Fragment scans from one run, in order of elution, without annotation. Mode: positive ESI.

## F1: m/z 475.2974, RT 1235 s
	363.1820|999
	307.1430|368
	419.2730|198
	251.0531|94
	457.4020|37
	109.1440|26
	123.1631|25
	56.9300|18
	81.0891|17
	111.0671|17
	265.1841|16
	66.9491|15
	439.2501|15
	135.0850|14
	307.8470|14
	440.1911|13
	190.9180|12
	83.0801|12
	456.9930|12
	415.2390|12
	69.0660|11
	119.0591|11

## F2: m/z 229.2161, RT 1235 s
	100.1391|999
	69.0240|153
	108.0260|126
	56.9311|106
	55.0080|101
	115.1360|66
	97.0310|53
	95.0511|48
	151.0220|48
	88.0900|46
	83.0570|45
	71.0711|44
	109.0210|38
	159.0421|36
	145.0260|35
	85.0521|34
	183.2250|32
	66.9681|29
	72.9960|29
	89.0670|26
	142.1550|24
	147.0341|24

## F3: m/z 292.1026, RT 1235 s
	121.0040|999
	197.0531|457
	274.0620|406
	166.9961|384
	103.1250|330
	232.0060|293
	172.0561|271
	121.9670|269
	123.0400|241
	59.9041|236
	104.9970|208
	275.2100|180
	108.9940|179
	96.0210|179
	113.0720|175
	135.0841|173
	82.1000|168
	69.0140|162
	213.9270|159
	151.0751|159
	150.0070|148
	111.9991|142

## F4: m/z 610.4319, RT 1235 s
	151.0681|999
	355.0270|765
	486.3951|501
	417.3971|363
	239.0880|125
	285.0441|116
	299.0570|115
	184.0130|106
	486.8611|100
	221.0520|88
	557.5310|85
	482.2910|80
	175.0510|77
	441.3170|67
	400.9351|62
	97.0740|62
	498.2740|62
	314.2980|58
	434.3960|57
	146.9380|56
	167.0940|54
	442.2990|53

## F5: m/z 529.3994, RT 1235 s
	184.0621|999
	104.1281|910
	102.0701|210
	286.2550|203
	510.4020|177
	475.4320|85
	86.0390|67
	493.5910|51
	85.0750|46
	457.3751|45
	454.1331|39
	258.0270|33
	83.0541|32
	447.3840|32
	89.1011|31
	185.0510|28
	56.9550|25
	345.3791|25
	133.0221|23
	472.1380|23
	97.0300|22
	81.1161|22

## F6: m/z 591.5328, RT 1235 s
	307.3020|999
	361.3510|383
	184.1210|248
	573.5551|240
	535.2781|198
	555.5150|180
	343.2270|151
	479.1981|120
	517.5161|79
	531.3000|74
	313.1210|74
	423.1771|73
	537.4390|73
	83.0870|72
	97.0691|57
	69.0240|57
	360.7050|53
	461.2211|52
	81.0830|52
	574.2780|52
	133.0590|51
	111.0261|50

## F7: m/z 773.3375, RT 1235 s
	183.9921|999
	756.3691|337
	489.9701|256
	315.3800|102
	317.3380|77
	239.0851|74
	221.0400|67
	268.3070|65
	491.0100|65
	83.0500|57
	269.3140|51
	97.1100|50
	295.2831|47
	86.0700|46
	69.0200|45
	535.0440|42
	225.1250|39
	185.0380|38
	701.3830|35
	221.9910|29
	533.9550|27
	575.8320|26

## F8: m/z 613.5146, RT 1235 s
	329.2541|999
	595.3380|108
	356.0110|95
	299.1290|82
	369.3840|68
	300.1120|60
	357.9900|59
	501.3560|58
	560.3730|47
	557.3080|43
	355.0851|43
	368.2751|42
	483.2151|42
	151.0441|37
	223.1581|36
	514.3210|34
	155.0940|33
	120.9290|32
	347.1290|31
	297.9900|30
	166.8680|29
	95.0690|29

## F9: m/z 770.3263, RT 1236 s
	315.3521|999
	314.3520|592
	184.1190|67
	314.9630|42
	315.9410|30
	104.1100|13
	83.0420|11
	73.9990|11

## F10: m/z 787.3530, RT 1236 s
	310.3240|999
	315.2910|205
	267.2820|195
	155.1230|111
	314.3280|109
	81.0650|107
	184.0750|88
	771.3771|76
	109.1100|74
	292.3250|57
	123.1500|53
	97.1151|52
	83.1090|51
	137.1331|46
	249.2341|44
	71.0861|41
	111.1190|40
	69.0681|29
	156.1411|23
	183.1430|14
	197.1261|13
	151.0690|10

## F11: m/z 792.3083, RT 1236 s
	184.0740|999
	775.3810|453
	610.4930|207
	123.1461|145
	163.9620|131
	81.0990|116
	185.0731|114
	520.5570|108
	329.3251|105
	121.0790|99
	618.8391|91
	647.0750|82
	95.0621|81
	539.2391|80
	156.0161|78
	788.0861|78
	341.2020|76
	218.9621|74
	457.2491|72
	774.7410|72
	161.1650|72
	90.9190|71

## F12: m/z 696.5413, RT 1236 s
	262.2300|999
	516.5230|309
	250.2621|151
	534.4941|91
	518.4830|81
	280.2860|64
	504.6060|63
	272.2730|53
	245.2321|28
	264.2820|21
	254.2000|19
	121.1631|17
	81.0200|17
	184.0330|16
	95.0950|16
	97.0620|14
	263.1830|13
	119.1180|12
	135.0760|10

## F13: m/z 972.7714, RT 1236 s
	277.2810|999
	295.1810|636
	589.4351|622
	351.3300|464
	313.3361|412
	607.5070|296
	645.7470|188
	113.1090|146
	645.4110|141
	627.4830|138
	477.3660|123
	183.9490|101
	164.8631|99
	333.2301|97
	369.1290|95
	185.0341|93
	919.6710|91
	687.3521|87
	95.0231|85
	81.1070|82
	238.9740|79
	315.2131|79

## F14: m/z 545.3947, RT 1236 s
	184.0721|999
	527.4371|246
	486.3111|112
	185.0110|111
	105.0021|72
	86.0780|67
	347.2260|53
	109.1410|45
	95.0400|35
	111.0410|34
	485.2950|32
	60.0080|31
	433.2570|29
	321.1291|29
	307.2570|28
	489.1660|27
	509.3510|24
	403.2340|24
	80.9491|23
	97.0510|23
	265.2000|22
	137.1060|22

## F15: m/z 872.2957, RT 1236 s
	590.0161|999
	294.2721|206
	268.2800|197
	97.0950|197
	119.0411|168
	633.9310|164
	83.0281|123
	183.9210|81
	111.0961|61
	73.9280|59
	133.0240|52
	634.3220|52
	120.0600|45
	279.0251|41
	689.5541|38
	828.2831|34
	266.2320|28
	210.1340|28
	112.0170|26
	168.0700|26
	95.0240|25
	238.1621|24

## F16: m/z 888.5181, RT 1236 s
	119.1010|999
	95.0421|485
	97.1281|422
	310.2491|392
	279.0750|383
	81.0841|354
	83.0780|318
	263.1351|309
	109.1180|290
	282.1041|286
	111.1331|256
	238.2670|200
	264.0820|200
	268.1481|193
	123.0451|173
	363.1270|173
	537.2610|163
	183.9080|140
	224.1770|136
	133.0430|124
	85.0420|98
	481.2921|98

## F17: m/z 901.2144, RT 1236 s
	693.1740|999
	777.2840|695
	356.9060|680
	601.0060|678
	661.0150|655
	651.0730|620
	619.0920|614
	735.1841|613
	643.1340|541
	95.0971|479
	401.0001|410
	623.0290|323
	664.9911|282
	440.4901|279
	483.6730|259
	427.0341|257
	553.0340|253
	707.1660|245
	429.8251|235
	506.8460|217
	544.8251|207
	410.8140|202

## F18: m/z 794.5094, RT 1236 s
	262.2640|999
	184.0741|789
	516.5470|752
	534.5001|264
	518.4850|187
	696.6820|179
	250.2631|171
	504.5031|140
	280.3260|81
	272.3090|48
	81.0590|40
	254.0931|32
	611.4501|31
	86.0600|29
	163.1130|26
	607.2550|25
	776.5540|25
	341.2711|23
	107.1020|21
	124.9780|19
	187.1311|18
	697.5121|17

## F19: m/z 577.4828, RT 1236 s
	559.4951|999
	541.4711|276
	94.9550|218
	97.0870|196
	435.3300|160
	83.0340|158
	81.0230|145
	111.0520|144
	523.3810|142
	279.2491|137
	419.3481|132
	293.0300|127
	521.2571|126
	405.3170|121
	123.1450|108
	137.1020|101
	70.9810|89
	69.0000|83
	121.0751|82
	257.0750|81
	417.2280|81
	403.4180|79

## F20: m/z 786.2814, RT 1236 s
	314.3661|999
	770.3130|261
	184.1521|119
	266.2210|19
	314.9211|16
	265.2850|13
	313.8860|12

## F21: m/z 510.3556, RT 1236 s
	104.0650|999
	184.0820|980
	492.4101|208
	86.0450|60
	123.0711|53
	369.3900|49
	491.9341|38
	450.1721|38
	70.9910|37
	85.0400|35
	59.9501|33
	97.1150|33
	474.6700|33
	493.3711|31
	464.3090|30
	56.9600|29
	236.2260|27
	467.2830|27
	125.0440|26
	95.0840|26
	134.9550|26
	222.9990|25

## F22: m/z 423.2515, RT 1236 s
	341.2751|999
	367.2540|764
	359.2160|625
	405.3530|562
	57.0250|541
	95.0770|486
	71.0261|434
	109.0800|429
	177.0350|386
	158.9380|385
	85.1070|352
	171.0461|335
	173.0550|330
	81.0140|327
	83.0320|306
	97.0611|303
	111.0391|301
	123.1330|274
	199.0390|255
	165.0711|230
	377.2260|229
	68.9981|227

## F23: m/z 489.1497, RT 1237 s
	433.2791|999
	377.1981|471
	105.0941|241
	123.0910|147
	411.1380|145
	321.1570|105
	471.3621|93
	418.9190|59
	328.2471|41
	95.1100|32
	109.1030|30
	83.0780|26
	327.3631|25
	348.3251|23
	56.9540|22
	400.9090|20
	127.1250|20
	137.1190|20
	80.9670|20
	202.9901|20
	265.2090|18
	74.0741|18

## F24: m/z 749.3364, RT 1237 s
	314.3460|999
	436.0070|517
	396.0240|459
	184.0741|359
	454.0851|238
	415.9910|238
	375.9491|199
	85.0690|98
	335.9520|95
	355.8941|82
	71.0510|68
	185.1081|58
	731.4221|55
	327.9550|38
	521.0781|37
	465.5340|37
	416.7740|33
	475.9490|30
	356.4130|27
	436.6570|26
	83.0221|23
	477.0650|23

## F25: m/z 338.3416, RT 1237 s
	56.9501|999
	97.1181|848
	305.3380|824
	69.0800|817
	323.3670|673
	83.0750|645
	71.0721|632
	98.0540|614
	84.1111|554
	284.1100|510
	70.0830|456
	95.0800|452
	283.2271|396
	111.0731|359
	100.0920|354
	85.1090|349
	54.9351|346
	136.1370|341
	164.1300|310
	121.0550|310
	86.0971|288
	71.9881|268

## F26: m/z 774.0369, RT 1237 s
	310.2921|999
	267.2610|273
	95.0830|239
	169.2091|165
	184.0360|151
	109.0540|125
	540.9280|88
	81.0441|83
	512.8240|76
	82.9960|70
	292.3260|65
	713.9800|63
	509.0530|60
	97.1120|58
	71.0140|54
	576.9330|51
	424.7480|50
	249.1201|45
	111.1231|42
	69.0000|41
	310.7100|37
	123.0391|35

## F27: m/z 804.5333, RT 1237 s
	184.0500|999
	551.3760|509
	607.4900|283
	495.3030|263
	267.3281|125
	439.3090|110
	185.1140|69
	621.3981|58
	86.0820|52
	282.2900|43
	663.5330|41
	310.2730|40
	326.1670|24
	95.1040|22
	83.0760|21
	494.9001|19
	147.0261|18
	308.1400|18
	290.2830|17
	745.4171|17
	80.9181|16
	109.0970|16

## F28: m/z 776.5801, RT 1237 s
	184.0271|999
	185.0450|235
	186.0120|106
	441.3080|81
	142.0921|46
	86.0880|44
	124.9790|17
	518.5350|13
	595.4600|11

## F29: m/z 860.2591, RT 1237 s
	282.1990|999
	141.0830|270
	239.2370|257
	184.0300|132
	264.1971|120
	95.0491|116
	659.9691|110
	83.0370|104
	109.0741|96
	123.0780|88
	442.4600|70
	81.0460|70
	238.2291|66
	599.9901|63
	736.3961|60
	652.0220|58
	778.1390|57
	441.1860|53
	110.9961|50
	221.2670|48
	97.0380|46
	356.7371|42

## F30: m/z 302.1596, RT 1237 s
	99.0721|999
	213.1290|197
	102.0810|111
	54.8940|102
	141.0860|66
	57.0200|66
	284.1510|66
	163.1100|49
	104.9900|47
	202.0970|47
	95.0380|40
	256.1640|40
	80.9331|34
	68.9991|33
	133.0121|33
	85.0970|32
	109.0830|31
	97.0060|25
	188.9941|24
	83.0130|23
	107.0910|23
	113.0060|23

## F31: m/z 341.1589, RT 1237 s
	98.9380|999
	73.0240|858
	91.0440|770
	56.9090|367
	324.9840|364
	71.0581|245
	54.9440|177
	81.0120|175
	323.3280|167
	188.9700|149
	171.0321|142
	172.9720|132
	83.0991|131
	97.1271|116
	68.9881|116
	158.9270|115
	123.0920|111
	174.9690|106
	145.0010|99
	111.0530|77
	177.0851|75
	109.1380|72

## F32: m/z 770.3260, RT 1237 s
	490.0010|999
	315.3420|979
	316.3410|974
	184.1050|803
	314.3430|480
	534.0250|480
	294.3111|272
	68.9751|198
	83.0670|195
	225.0730|191
	221.0421|180
	238.9450|168
	73.9850|143
	97.1301|123
	295.1341|121
	728.3680|114
	369.1641|95
	85.0390|94
	70.9610|92
	86.0861|86
	299.2670|85
	239.2901|79

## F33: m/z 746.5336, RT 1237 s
	184.0520|999
	282.2810|256
	95.1340|56
	563.4250|54
	184.8780|53
	86.0871|47
	687.6351|43
	355.2331|42
	238.9290|40
	462.2531|39
	133.1420|35
	88.9430|35
	70.9831|35
	80.9330|35
	250.1231|30
	728.2581|29
	368.1711|29
	238.1170|28
	146.9671|28
	562.2050|28
	83.0331|27
	123.1501|27

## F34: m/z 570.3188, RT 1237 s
	369.3690|999
	95.1310|899
	370.2770|889
	304.0880|781
	328.2910|758
	109.1270|619
	81.0510|601
	184.1210|551
	85.0720|546
	123.1610|539
	272.2290|396
	267.2470|329
	368.3400|317
	225.1480|317
	104.1430|310
	111.0790|309
	66.9550|294
	89.0561|282
	71.0250|276
	552.4620|253
	69.0260|222
	133.0070|217

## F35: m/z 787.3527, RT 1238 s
	311.2710|999
	310.2371|574
	155.0721|167
	268.2810|166
	95.0661|149
	81.0421|130
	267.2990|121
	156.1671|107
	293.3500|62
	109.1041|62
	97.1001|61
	71.0751|55
	123.1291|51
	83.1030|47
	184.1000|46
	96.0991|44
	250.2790|43
	137.1360|43
	310.7791|42
	98.0850|34
	69.0930|33
	111.1121|31

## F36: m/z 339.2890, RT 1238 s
	97.1251|999
	83.1200|935
	69.1021|806
	57.0381|787
	304.3321|689
	322.3330|662
	111.1230|568
	95.1230|537
	98.1021|402
	109.1431|343
	135.1001|332
	121.1120|326
	283.1790|321
	114.1551|312
	54.9740|296
	112.1340|278
	100.1100|276
	149.0520|261
	136.1380|259
	70.0950|243
	125.1441|232
	150.0410|219

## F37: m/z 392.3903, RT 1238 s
	149.0201|999
	150.0421|561
	71.0540|170
	374.4250|156
	392.3850|146
	56.9221|119
	166.9711|87
	72.0331|57
	168.0430|50
	159.0730|43
	57.9440|29
	133.1040|22
	333.2751|20
	95.0860|19
	121.0161|18
	109.1220|17
	173.0421|17
	147.0210|17
	201.1680|16
	255.1801|16
	176.9550|15
	105.1171|14

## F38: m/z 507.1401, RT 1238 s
	123.0510|999
	104.0831|818
	124.0210|406
	184.0470|364
	367.0680|232
	382.0890|232
	466.1780|172
	490.5060|171
	412.3461|168
	411.9990|165
	473.4240|157
	423.7940|114
	241.9401|114
	490.9710|108
	411.1561|108
	479.7361|107
	74.0331|97
	472.4020|95
	322.9120|93
	171.0970|91
	86.0460|91
	427.3200|91

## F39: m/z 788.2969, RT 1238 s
	310.3240|999
	267.2881|154
	155.1530|137
	95.1180|116
	81.0851|101
	109.0940|56
	292.3151|51
	137.1671|43
	123.1531|42
	249.2731|41
	71.0880|33
	315.3210|26
	156.0710|26
	69.0191|26
	266.2930|20
	184.0800|19
	314.3140|18
	183.1650|14
	73.0421|11

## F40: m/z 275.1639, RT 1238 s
	105.0070|999
	196.9910|545
	123.0250|461
	257.0860|419
	149.0430|281
	107.0840|246
	109.0600|230
	121.0370|194
	71.0470|191
	135.1200|188
	56.9481|187
	95.0371|179
	81.0290|177
	165.0260|172
	177.1040|169
	163.1620|169
	175.0620|158
	151.1320|155
	147.0750|145
	161.0121|133
	214.9830|132
	85.0290|128

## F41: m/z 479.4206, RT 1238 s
	142.0401|999
	88.0561|156
	423.2770|56
	461.4270|52
	149.0010|24
	240.0860|24
	227.0150|23
	241.1230|22
	239.1370|22
	54.9220|21
	298.1780|19
	443.5031|18
	81.0530|17
	149.9421|16
	224.0070|16
	95.0511|16
	223.0911|16
	221.9791|16
	302.1680|15
	338.2761|15
	335.0331|15
	59.9761|15

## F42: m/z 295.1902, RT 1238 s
	225.0231|999
	72.9960|242
	90.9960|212
	56.9720|211
	227.0350|153
	221.0531|91
	95.0930|42
	249.1980|42
	277.1711|41
	84.9781|39
	175.0910|37
	109.1150|37
	133.1170|33
	137.0900|31
	83.0910|31
	123.1121|30
	193.1391|27
	165.1080|26
	81.0261|24
	149.0340|23
	239.1430|23
	97.1141|22

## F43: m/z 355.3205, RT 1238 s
	285.0351|999
	72.9501|626
	91.0591|610
	56.9291|267
	71.0391|194
	85.0540|186
	66.9901|179
	95.1010|168
	113.0550|158
	268.9780|152
	99.0380|116
	109.0600|99
	249.1810|96
	81.0040|92
	97.1020|92
	111.1100|83
	83.0480|80
	148.9931|79
	267.1440|76
	338.3940|71
	123.1370|70
	69.0790|66

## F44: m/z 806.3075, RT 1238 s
	184.0901|999
	311.2780|150
	490.0490|148
	81.0541|109
	623.4720|105
	95.1251|102
	83.1150|94
	310.2440|88
	97.0450|60
	608.3790|44
	109.0680|44
	496.2230|39
	183.7770|38
	609.4210|37
	86.0571|34
	123.0740|34
	747.6280|34
	264.3311|34
	497.0891|34
	552.2820|32
	156.0871|30
	294.2430|30

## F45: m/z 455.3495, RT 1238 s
	142.0530|999
	174.1250|896
	283.2560|565
	356.2361|216
	231.2521|185
	123.1670|148
	400.1591|137
	71.0440|126
	438.3911|121
	57.0160|115
	316.2921|95
	231.9610|93
	315.1610|92
	100.0590|80
	109.0650|76
	184.0340|76
	421.1800|76
	74.0620|69
	111.0650|68
	403.2570|64
	125.0031|63
	344.1011|60

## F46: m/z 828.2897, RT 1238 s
	184.0270|999
	307.2451|894
	684.1331|289
	698.2100|156
	810.4490|144
	782.1810|106
	584.1480|102
	712.2341|98
	768.3270|91
	626.1700|72
	769.4680|68
	612.0520|67
	328.6540|56
	585.0810|46
	86.0340|44
	686.8190|43
	184.9130|43
	307.8700|41
	740.4240|40
	645.4960|39
	570.1780|39
	511.5380|38

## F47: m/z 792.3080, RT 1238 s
	184.0780|999
	262.2241|468
	516.4371|422
	651.4420|174
	280.1511|147
	611.5471|144
	534.5160|113
	477.3300|94
	605.5301|83
	735.2291|73
	96.9860|68
	518.5880|66
	185.1181|64
	437.2391|61
	696.5770|57
	408.3920|56
	678.4960|53
	776.3350|52
	329.3070|48
	95.0921|48
	735.6310|48
	479.2381|45

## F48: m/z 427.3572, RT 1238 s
	203.1250|999
	204.1100|592
	185.1290|242
	139.1120|238
	186.0840|157
	71.0541|153
	140.0760|123
	56.9870|115
	121.1080|99
	165.0421|52
	122.0871|48
	72.0460|41
	81.0941|38
	97.0991|36
	69.0660|29
	166.0291|26
	205.1270|24
	149.0580|24
	372.2640|23
	157.0440|23
	58.0080|19
	150.0320|18

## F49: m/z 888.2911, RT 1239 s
	95.1010|999
	310.2580|796
	97.1340|558
	109.1330|548
	268.1850|520
	83.0730|409
	250.0650|382
	81.0310|376
	224.2230|329
	254.1710|307
	111.1210|254
	118.9390|199
	183.9720|174
	264.1990|163
	98.0170|161
	168.1100|160
	151.0881|159
	137.0740|149
	428.8481|148
	282.2730|147
	126.0290|130
	112.1330|113

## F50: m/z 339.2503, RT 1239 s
	97.1111|999
	83.0571|908
	69.0490|880
	57.0201|825
	304.3141|745
	322.3500|722
	111.1251|621
	95.0831|571
	81.0670|535
	283.2470|463
	71.0881|454
	98.0970|434
	109.1401|418
	135.1030|339
	85.1050|309
	84.0981|299
	54.9781|297
	114.0751|297
	121.1470|294
	112.0760|289
	149.1051|278
	136.1000|257

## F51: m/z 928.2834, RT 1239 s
	869.3041|999
	855.2840|481
	797.2451|249
	769.1451|161
	911.1080|160
	811.0450|137
	437.2751|111
	883.2200|108
	726.0490|106
	362.3940|87
	869.9630|87
	755.1461|84
	783.0331|80
	867.9080|79
	657.7341|77
	670.7450|77
	678.3170|68
	870.3240|66
	868.2350|66
	341.2430|65
	382.7161|65
	768.6500|65

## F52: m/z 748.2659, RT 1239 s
	184.0330|999
	476.0491|233
	565.3801|194
	519.7300|188
	520.1660|113
	224.1170|110
	730.1461|106
	341.2360|85
	730.6301|78
	516.0051|71
	252.2041|67
	567.9540|67
	146.9990|62
	689.5300|62
	442.1750|62
	463.9500|60
	542.9240|59
	330.3181|56
	85.8771|52
	464.3170|52
	624.7571|50
	676.0520|50

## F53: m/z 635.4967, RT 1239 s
	329.3110|999
	184.0370|101
	617.3040|56
	341.3280|39
	133.0000|35
	134.0771|34
	337.0261|25
	593.5421|24
	582.2950|22
	553.9161|22
	95.1121|21
	109.0670|19
	89.0491|18
	291.2821|18
	455.2880|17
	369.2391|17
	453.3581|17
	357.3860|17
	136.0961|16
	511.3391|16
	203.1750|15
	277.2800|14

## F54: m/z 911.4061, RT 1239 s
	141.9210|999
	355.8210|430
	667.5511|341
	467.7890|308
	88.0620|261
	693.9360|225
	425.3870|208
	695.2181|195
	311.3351|183
	399.8990|181
	875.3760|180
	544.6170|176
	483.0330|170
	503.3420|169
	893.3110|160
	478.4081|159
	677.9631|152
	397.7440|151
	432.7851|145
	662.8490|145
	801.2911|142
	654.1170|141

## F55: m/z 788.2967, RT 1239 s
	311.2910|999
	310.2760|502
	268.2550|150
	95.0331|141
	81.0510|134
	155.0531|132
	267.2990|115
	156.1040|100
	109.1070|75
	83.0870|52
	97.1011|51
	85.1111|50
	96.0780|48
	70.9561|46
	293.3450|44
	184.0551|37
	69.0530|37
	111.1080|36
	137.1310|36
	82.0940|32
	110.1350|30
	292.3170|27

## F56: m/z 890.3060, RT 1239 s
	590.0400|999
	633.9450|415
	294.3560|327
	268.2250|223
	97.0400|187
	872.3280|187
	183.9990|149
	82.9910|127
	111.1430|125
	85.0240|91
	238.1460|84
	828.2681|68
	294.0000|62
	760.1140|51
	647.6800|48
	97.9700|42
	582.6780|41
	252.2990|41
	313.1920|38
	515.8090|38
	73.9411|37
	140.0040|35

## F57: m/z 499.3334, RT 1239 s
	443.3040|999
	387.1811|319
	331.1050|48
	482.2580|16
	481.3421|13
	482.5670|13
	185.0910|13
	184.0070|12

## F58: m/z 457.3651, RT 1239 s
	401.2480|999
	345.1860|297
	424.2690|46
	142.1870|35
	289.0381|35
	207.1500|30
	439.3990|25
	305.2621|22
	143.0601|19
	174.0830|18
	102.0910|16
	284.3011|14
	119.0440|13
	357.3310|13
	146.9661|12
	315.0260|12
	109.0461|12
	83.0400|12
	283.2501|11
	56.8960|10
	175.0421|10

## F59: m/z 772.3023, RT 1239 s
	489.9561|999
	184.1060|937
	315.3460|602
	316.2860|580
	268.2830|385
	534.0001|291
	221.0630|277
	83.0281|258
	225.0780|228
	298.9810|199
	111.0571|166
	239.2430|155
	238.8940|151
	69.1010|148
	295.1270|142
	85.1140|140
	167.0120|119
	70.9590|108
	728.1830|92
	314.1891|87
	369.0400|82
	73.9411|80

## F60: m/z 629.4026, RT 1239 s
	629.4091|999
	199.0020|410
	436.4550|176
	453.4670|135
	180.8770|42
	123.0950|38
	499.4231|29
	573.3060|28
	611.3791|26
	429.0870|23
	184.0220|21
	297.1601|21
	162.9100|20
	199.8650|19
	328.2840|18
	355.0810|17
	435.2791|17
	159.0470|16
	133.1051|16
	482.5581|15
	329.3210|15
	284.9880|15

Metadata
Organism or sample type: Homo sapiens
Acquired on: Orbitrap Eclipse
Sample: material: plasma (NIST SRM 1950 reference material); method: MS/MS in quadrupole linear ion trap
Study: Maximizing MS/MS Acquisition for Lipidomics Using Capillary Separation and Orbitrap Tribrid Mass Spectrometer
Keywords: lipidomics, nanoLC, tribrid instrument
MassIVE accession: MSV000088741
